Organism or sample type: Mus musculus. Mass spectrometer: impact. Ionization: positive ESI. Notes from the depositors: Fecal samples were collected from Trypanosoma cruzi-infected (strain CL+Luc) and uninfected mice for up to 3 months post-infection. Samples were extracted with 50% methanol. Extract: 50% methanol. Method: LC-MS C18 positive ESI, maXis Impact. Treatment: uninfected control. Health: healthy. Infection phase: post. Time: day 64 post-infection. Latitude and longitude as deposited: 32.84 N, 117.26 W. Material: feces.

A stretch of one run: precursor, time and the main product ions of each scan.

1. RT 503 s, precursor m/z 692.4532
strong (>30%): 692.4526
medium (5-30%): 117.0958
weak (<5%): 87.0505 103.0453 157.1098 157.1252 175.1360 186.1292 233.1798 389.2536 433.2417 491.2853 505.3364 549.3242 607.3659 663.4481 663.9578 665.4119

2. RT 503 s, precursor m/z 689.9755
strong (>30%): 99.0855 103.0456 115.0802 117.0951 157.1087 175.1373 233.1768 389.2530 433.2455 447.2947 491.2885 505.3365 549.3237 607.3666 663.4574 665.4078 686.4572
medium (5-30%): 157.1238

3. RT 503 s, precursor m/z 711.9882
strong (>30%): 103.0441 117.0956 157.1269 175.1372 233.1777 331.2161 389.2508 419.2256 447.2975 477.2658 593.3504 651.3953 685.4596 708.4788 708.7975 708.9797 709.1252 709.4344

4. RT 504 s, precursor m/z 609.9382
strong (>30%): 99.0859 117.0962 175.1369 186.1287 233.1793 313.2047 369.3522 389.2548 447.2971 505.3332 563.3781 606.3886 606.7233
medium (5-30%): 87.0504 133.0895 157.1272 331.2122 583.3381

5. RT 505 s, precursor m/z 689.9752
strong (>30%): 103.0444 117.0968 133.0920 157.1098 157.1265 175.1381 186.1280 233.1814 375.2044 389.2507 433.2401 491.2863 549.3272 665.4109 686.4637
medium (5-30%): 161.0835 447.2984 505.3354

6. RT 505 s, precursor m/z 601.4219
strong (>30%): 117.0957 133.0892 175.1370 313.2040 389.2516 447.2964 448.3001 505.3351 563.3751 599.3750
medium (5-30%): 87.0493 99.0843 115.0821 177.1161 371.2414 455.2859 597.3432 599.4273

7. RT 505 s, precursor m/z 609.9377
strong (>30%): 369.3540 370.3589
medium (5-30%): 109.1071 117.0959 135.1214 149.1378 163.1517 175.1400 179.1842 189.1679 285.2606 389.2534 447.2960 505.3314 563.3724 606.3983 606.9030 607.4077

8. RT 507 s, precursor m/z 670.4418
strong (>30%): 670.4403
weak (<5%): 115.0809 117.0595 117.0957 133.0919 175.1371 186.1283 233.1789 371.2456 389.2182 389.2515 447.2606 447.2920 505.2979 563.3459 621.3914 641.4427 641.9370

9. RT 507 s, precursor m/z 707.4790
strong (>30%): 707.4741
medium (5-30%): 117.0964 175.1371 389.2528
weak (<5%): 115.0820 131.0746 157.1248 233.1831 301.2190 405.2452 447.3024 505.3396 521.3266 579.3689 637.4125 670.4467 695.4586 703.9501

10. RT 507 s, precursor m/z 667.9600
strong (>30%): 117.0605 117.0961 157.1256 175.1371 186.1273 233.1767 331.2158 389.2176 389.2516 447.2953 505.3068 563.3444 641.4407 641.9385 664.7658 665.0969 665.4345 665.7704

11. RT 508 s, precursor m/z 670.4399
strong (>30%): 670.4398
medium (5-30%): 117.0957
weak (<5%): 99.0852 117.0600 157.1083 175.1382 233.1794 331.2115 389.2134 389.2549 447.2561 447.2939 505.3013 505.3339 563.3452 621.3878 641.4360 641.9438

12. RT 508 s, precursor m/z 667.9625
strong (>30%): 117.0964 175.1370 505.3040 664.7649 665.0954 665.4297
medium (5-30%): 117.0602 157.1260 389.2163 389.2550 447.2608 447.2934 563.3419 621.3881 641.4404 641.9324 664.4501 665.7644

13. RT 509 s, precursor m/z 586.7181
strong (>30%): 586.7146
medium (5-30%): 117.0964 175.1355 389.2562 447.2959 495.2839 505.3343 553.3198 584.3867 584.8889
weak (<5%): 133.0916 313.2008 346.1985 433.2620 433.7634 437.2365 545.3743 563.3802

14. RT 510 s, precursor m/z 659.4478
strong (>30%): 87.0506 115.0795 117.0601 117.0961 133.0906 157.1271 175.1377 233.1797 389.2173 447.2609 505.3036 563.3461 621.3790 659.4457
medium (5-30%): 175.1012 313.1977 448.2708 564.3457

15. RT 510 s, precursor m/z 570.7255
strong (>30%): 117.0947 157.1273 175.1399 233.1787 313.2025 331.2122 371.2425 389.2544 393.2110 411.2517 440.2645 447.2961 505.3322 567.3491 568.3381
medium (5-30%): 99.0860 390.2507 429.2806

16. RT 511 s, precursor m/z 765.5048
strong (>30%): 765.5005
medium (5-30%): 117.0959 175.1375
weak (<5%): 99.0863 157.1089 157.1257 165.0871 186.1287 233.1787 389.2525 405.2113 447.2979 505.3382 521.2982 637.3807 695.4210 753.4700 754.4635

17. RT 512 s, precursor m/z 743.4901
strong (>30%): 743.4875
medium (5-30%): 117.0963 175.1379
weak (<5%): 87.0496 99.0855 157.1282 186.1279 233.1773 361.1875 389.2512 419.2310 447.2971 477.2682 535.3115 563.3827 593.3526 651.3961 709.4366

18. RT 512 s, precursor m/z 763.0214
strong (>30%): 103.0447 117.0959 175.1376 186.1283 233.1769 389.2560 447.2965 637.3788 759.5110
medium (5-30%): 115.0826 157.1266 463.2551 505.3292 521.2977 579.3345 695.4268 753.4617 760.0046

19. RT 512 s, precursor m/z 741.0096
strong (>30%): 117.0960 175.1377 447.2951 709.4374
medium (5-30%): 99.0855 103.0445 115.0805 147.0687 157.1268 186.1274 233.1787 313.2020 361.1852 389.2537 419.2229 535.3115 651.3944 737.4975

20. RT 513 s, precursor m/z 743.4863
strong (>30%): 743.4868
medium (5-30%): 117.0961 175.1367
weak (<5%): 99.0850 103.0446 157.1084 157.1259 186.1282 233.1778 361.1846 389.2513 419.2266 447.2940 477.2711 535.3114 593.3560 651.3991 709.4401

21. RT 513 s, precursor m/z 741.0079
strong (>30%): 99.0858 103.0438 117.0962 157.1084 157.1273 175.1365 186.1271 233.1772 331.2119 389.2543 447.2937 505.3389 593.3527 651.3907 709.4399 737.4865
medium (5-30%): 115.0803 535.3099

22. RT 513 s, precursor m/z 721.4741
strong (>30%): 721.4746
medium (5-30%): 117.0963
weak (<5%): 99.0868 103.0437 157.1252 175.1358 186.1284 233.1800 313.2009 375.2034 389.2507 433.2455 447.2967 491.2762 505.3307 549.3247 607.3705 665.4099

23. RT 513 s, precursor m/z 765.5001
strong (>30%): 765.5005
medium (5-30%): 117.0961 175.1371 233.1777
weak (<5%): 157.1078 157.1294 186.1293 313.2041 389.2584 447.2949 463.2507 505.3340 521.2962 563.3787 579.3366 637.3804 695.4241 753.4601

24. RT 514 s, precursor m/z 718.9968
strong (>30%): 99.0847 103.0456 117.0960 157.1074 157.1268 175.1383 186.1274 233.1796 375.1996 389.2561 433.2421 447.3007 491.2808 549.3271 607.3633 665.4111
medium (5-30%): 313.2010 505.3374

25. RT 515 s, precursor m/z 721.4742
strong (>30%): 721.4734
medium (5-30%): 117.0963
weak (<5%): 99.0868 115.0804 157.1072 157.1269 175.1366 233.1800 313.2014 375.2039 389.2524 433.2418 447.2941 491.2844 505.3341 549.3259 607.3722 665.4114

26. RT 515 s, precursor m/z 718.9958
strong (>30%): 103.0436 117.0958 157.1255 161.0831 175.1375 186.1279 233.1780 375.2020 389.2539 433.2428 447.2946 491.2896 549.3217 607.3665 665.4095
medium (5-30%): 179.1023 371.2451 505.3324

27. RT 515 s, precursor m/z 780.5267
strong (>30%): 780.5237
medium (5-30%): 117.0965 175.1369 389.2528 447.2968
weak (<5%): 99.0858 133.0904 157.1263 186.1288 233.1797 313.2002 377.2168 435.2567 505.3357 609.3848 667.4232 725.4641 778.8601

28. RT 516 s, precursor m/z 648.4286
strong (>30%): 648.4276
medium (5-30%): 99.0863 117.0962 175.1363 389.2518 447.2991 505.3336 590.7312 591.0622 612.4185 612.9140 613.4240 613.9200 645.4632
weak (<5%): 157.1258 337.2365 621.4234 646.4761

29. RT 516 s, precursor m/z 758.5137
strong (>30%): 758.5102
medium (5-30%): 117.0960 157.1083 175.1363 447.2934 623.3951
weak (<5%): 115.0822 186.1299 233.1768 313.1968 371.2425 389.2523 391.2334 505.3312 565.3589 681.4371 739.4754 755.4758

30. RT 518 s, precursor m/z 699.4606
strong (>30%): 699.4602
medium (5-30%): 175.1384
weak (<5%): 99.0857 117.0587 117.0966 157.1279 177.1173 233.1791 313.2015 389.2191 389.2545 447.2609 447.2913 505.3324 563.3395 621.3907 670.4540 679.4255
